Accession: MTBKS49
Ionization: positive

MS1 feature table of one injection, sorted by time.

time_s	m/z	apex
716	397.384	7.3e1
716	507.202	4.4e1
716	141.982	4.1e1
718	111.521	4.5e1
718	498.355	5.0e1
719	149.025	5.2e1
720	599.422	4.1e1
721	339.289	5.0e1
722	522.358	5.1e1
722	100.960	4.4e1
723	689.286	5.4e1
723	397.382	6.6e1
724	142.989	4.3e1
724	671.273	3.9e1
726	177.055	5.4e1
727	149.023	4.8e1
728	142.993	3.7e1
728	689.280	5.4e1
729	277.181	4.1e1
729	114.959	4.1e1
730	657.245	5.8e1
730	245.882	4.5e1
730	455.293	4.3e1
731	673.273	7.0e1
733	243.885	1.0e2
733	657.232	5.9e1
733	140.954	4.9e1
734	223.987	3.8e1
735	656.285	3.9e1
735	140.951	4.0e1
736	142.992	3.7e1
736	522.358	1.1e2
737	113.016	3.9e1
737	448.258	5.1e1
739	140.992	9.9e1
739	242.957	8.2e1
739	245.880	4.9e1
740	244.956	3.9e1
740	429.240	1.0e2
740	657.227	5.2e1
741	149.933	9.6e1
741	278.052	3.8e1
741	219.990	6.0e1
742	447.250	1.7e2
742	503.171	1.6e2
742	205.086	6.0e1
742	261.222	5.5e1
742	469.248	5.4e1
743	279.157	8.8e1
743	671.276	4.8e1
743	381.081	4.4e1
743	469.232	4.3e1
743	111.520	5.3e1
744	655.274	5.1e1
744	383.259	4.0e1
744	640.286	3.7e1
744	638.276	7.5e1
745	142.990	4.6e1
745	154.967	3.7e1
745	673.281	7.5e1
745	245.882	5.1e1
745	381.086	4.8e1
745	448.256	4.6e1
746	639.284	1.1e2
747	674.293	4.1e1
747	100.959	3.9e1
747	505.173	8.5e1
748	504.179	5.0e1
748	686.299	4.2e1
748	285.168	3.8e1
749	301.142	3.6e1
749	671.274	4.1e1
750	276.053	1.1e2
750	409.271	5.1e1
750	408.269	3.8e1
751	687.300	4.1e1
751	223.987	3.9e1
751	140.952	3.9e1
752	671.265	3.7e1
752	278.046	4.0e1
754	383.253	4.4e1
754	297.085	3.9e1
754	640.289	3.7e1
754	381.086	4.5e1
754	141.983	4.3e1
754	112.516	4.1e1
755	448.255	4.0e1
756	205.085	5.7e1
757	276.054	8.1e1
757	686.296	5.2e1
757	603.092	3.6e1
760	140.990	1.1e2
760	245.883	5.3e1
761	448.256	4.7e1
761	687.293	4.0e1
762	529.356	9.6e1
762	731.406	4.1e1
762	461.326	3.7e1
762	505.169	7.8e1
763	133.976	5.5e1
